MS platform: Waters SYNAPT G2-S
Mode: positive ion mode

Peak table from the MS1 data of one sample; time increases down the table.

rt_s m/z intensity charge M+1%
95 174.9930 4.6e3 - -
95 191.9733 4.2e3 - -
95 313.0518 4.1e3 1 13
95 153.0656 3.5e3 - -
95 356.0804 3.3e3 - -
95 290.0596 2.8e3 - -
95 321.9991 2.8e3 - -
95 135.0307 2.6e3 - -
95 368.0044 2.2e3 1 29
99 160.0760 1.0e4 - -
103 136.0620 3.4e4 - -
103 268.1041 2.3e4 - -
108 188.0710 6.6e4 1 12
108 146.0605 3.1e4 - -
108 144.0812 1.1e4 - -
108 262.1648 5.4e3 - -
108 170.0605 5.0e3 - -
108 151.9228 3.4e3 - -
108 191.9406 3.3e3 - -
108 159.0919 2.5e3 - -
111 153.0411 1.3e4 - -
111 173.0793 7.6e3 - -
111 478.1064 3.1e3 - -
116 120.0812 5.2e5 - -
116 290.1596 6.9e4 - -
116 103.0546 5.7e4 - -
116 166.0865 3.9e4 - -
116 276.1806 1.4e4 - -
116 271.0750 8.6e3 - -
116 119.0712 2.8e3 - -
119 250.0937 1.3e5 - -
119 136.0622 6.5e4 1 6
119 245.0997 3.0e4 - -
123 381.0849 7.3e4 - -
123 217.1050 2.3e4 - -
123 202.1075 7.3e3 - -
123 229.1549 6.8e3 - -
123 116.0709 5.8e3 - -
123 136.9315 3.6e3 - -
128 188.0711 5.3e5 - -
128 146.0604 2.4e5 - -
128 144.0812 8.5e4 1 10
128 118.0656 7.1e4 - -
128 133.0766 4.5e4 - -
128 170.0604 3.4e4 - -
128 321.1519 2.2e4 1 11
128 143.0733 1.7e4 - -
128 159.0921 1.6e4 - -
128 291.1629 1.2e4 - -
128 306.1633 1.0e4 - -
128 205.0975 6.6e3 - -
128 130.0657 5.9e3 - -
128 160.0759 5.9e3 - -
128 157.0839 5.9e3 - -
128 303.1415 5.5e3 - -
128 117.0705 2.6e3 - -
131 349.1830 6.3e5 1 13
131 283.1749 1.6e4 - -
131 132.1021 1.4e4 - -
131 263.1392 5.1e3 - -
131 193.1385 3.8e3 - -
131 231.1203 2.8e3 - -
136 393.2091 8.8e5 - -
136 371.2270 6.8e4 - -
136 301.1190 3.6e4 - -
136 409.1827 3.6e4 - -
136 327.2010 3.5e4 - -
136 316.2114 1.5e4 - -
136 133.0864 1.4e4 - -
136 177.1125 9.5e3 - -
136 221.1378 3.0e3 - -
136 187.0961 2.9e3 - -
140 275.1463 6.7e3 - -
140 453.2296 3.2e3 - -
148 437.2352 2.8e5 1 18
148 179.0642 4.2e4 - -
148 415.2533 2.4e4 1 22
148 215.1255 7.4e3 1 16
148 234.1490 2.2e3 - -
152 319.1731 1.3e4 - -
152 347.1681 4.0e3 - -
152 302.1969 4.0e3 - -
152 289.1620 2.8e3 - -
156 481.2611 4.1e5 1 19
156 459.2789 3.4e4 1 22
156 249.1173 5.3e3 - -
160 363.1988 6.2e3 - -
160 495.2395 3.3e3 - -
168 525.2872 5.2e5 1 21
168 503.3050 4.8e4 1 24
168 225.1101 3.4e3 - -
173 435.2183 3.4e3 - -
177 569.3129 3.3e5 - -
177 296.1516 4.9e4 - -
185 225.1100 4.1e3 - -
193 613.3392 3.2e5 1 26
193 318.1646 2.2e5 - -
193 591.3570 3.9e4 - -
193 481.2613 6.1e3 - -
193 437.2356 3.8e3 1 11
197 126.9718 2.5e3 - -
205 340.1776 1.3e5 2 30
205 657.3649 8.1e4 1 30
208 239.0890 4.3e3 - -
208 673.3398 3.3e3 - -
213 273.1675 4.3e3 1 11
221 165.0486 6.3e4 - -
225 164.0408 4.0e3 - -
225 229.1414 3.1e3 1 13
225 567.2960 2.4e3 - -
230 362.1910 1.9e5 2 34
230 701.3913 6.7e4 - -
230 370.1745 9.9e3 - -
230 696.4359 9.0e3 - -
230 525.2874 6.1e3 - -
230 569.3127 5.4e3 - -
230 133.0863 3.4e3 - -
230 481.2612 3.3e3 - -
230 188.1035 2.6e3 - -
230 177.1125 2.2e3 - -
233 245.8946 3.5e3 - -
233 218.9284 3.2e3 - -
241 369.1791 2.4e3 2 36
250 613.3393 2.9e3 - -
250 189.0489 2.7e3 - -
250 525.2875 2.7e3 - -
253 384.2035 1.1e5 2 34
253 745.4174 2.2e4 - -
253 241.0687 9.5e3 - -
253 392.1880 7.5e3 - -
253 569.3130 2.9e3 - -
258 185.1151 8.5e3 - -
258 611.3228 2.3e3 - -
261 179.0642 3.6e3 - -
265 268.9106 8.0e3 - -
273 193.1201 3.1e3 - -
278 236.9389 2.7e3 - -
281 414.2016 8.9e3 - -
281 569.3122 2.7e3 - -
286 406.2165 1.3e5 2 37
293 167.9175 3.7e3 - -
293 250.9001 2.6e3 - -
309 229.1413 4.4e4 - -
314 161.0964 3.0e3 - -
317 203.0641 1.2e4 1 14
317 113.9640 1.1e4 1 5
321 428.2296 1.2e5 2 40
321 417.2386 1.6e4 - -
321 436.2148 9.4e3 2 42
321 133.0864 2.9e3 - -
326 190.9334 9.0e3 - -
329 137.9878 1.0e4 - -
329 195.9123 9.8e3 - -
329 208.9441 3.7e3 - -
334 755.6194 3.0e3 - -
334 755.3648 2.8e3 - -
334 192.9488 2.3e3 - -
342 233.0784 5.9e3 - -
349 450.2425 1.5e5 - -
349 383.1953 5.1e3 2 29
362 472.2552 4.9e4 - -
362 203.0640 1.6e4 - -
362 405.2078 7.0e3 2 27
366 133.0862 3.9e3 - -
366 701.3899 3.6e3 - -
366 177.1125 3.4e3 - -
366 232.1294 2.9e3 - -
366 254.1417 2.5e3 - -
366 745.4183 2.3e3 - -
366 210.1158 2.2e3 - -
371 789.4415 2.7e3 - -
371 221.1384 2.4e3 - -
374 527.3017 1.9e4 - -
374 832.5328 2.8e3 - -
383 462.3914 2.8e3 - -
387 756.5513 4.0e3 1 57
387 478.3283 3.3e3 1 27
391 806.5675 3.6e4 1 49
391 780.5516 5.6e3 1 60
391 804.5507 4.7e3 1 55
391 738.5044 2.7e3 1 47
395 480.2769 4.2e5 1 26
395 462.2664 2.0e5 1 28
395 554.2451 5.8e4 1 32
395 560.2612 4.2e4 1 28
395 337.2526 2.5e4 - -
395 569.2094 2.2e4 - -
395 828.5496 1.7e4 1 50
395 355.2628 1.3e4 1 24
395 126.0224 7.7e3 - -
395 832.5830 6.7e3 1 57
395 765.5240 6.5e3 - -
395 716.5204 6.3e3 1 46
395 740.5196 4.3e3 - -
395 809.5828 4.0e3 - -
395 484.2481 3.9e3 - -
395 742.5329 3.8e3 1 44
395 759.5715 2.3e3 - -
400 538.2793 1.9e5 1 28
400 498.2870 1.0e5 1 28
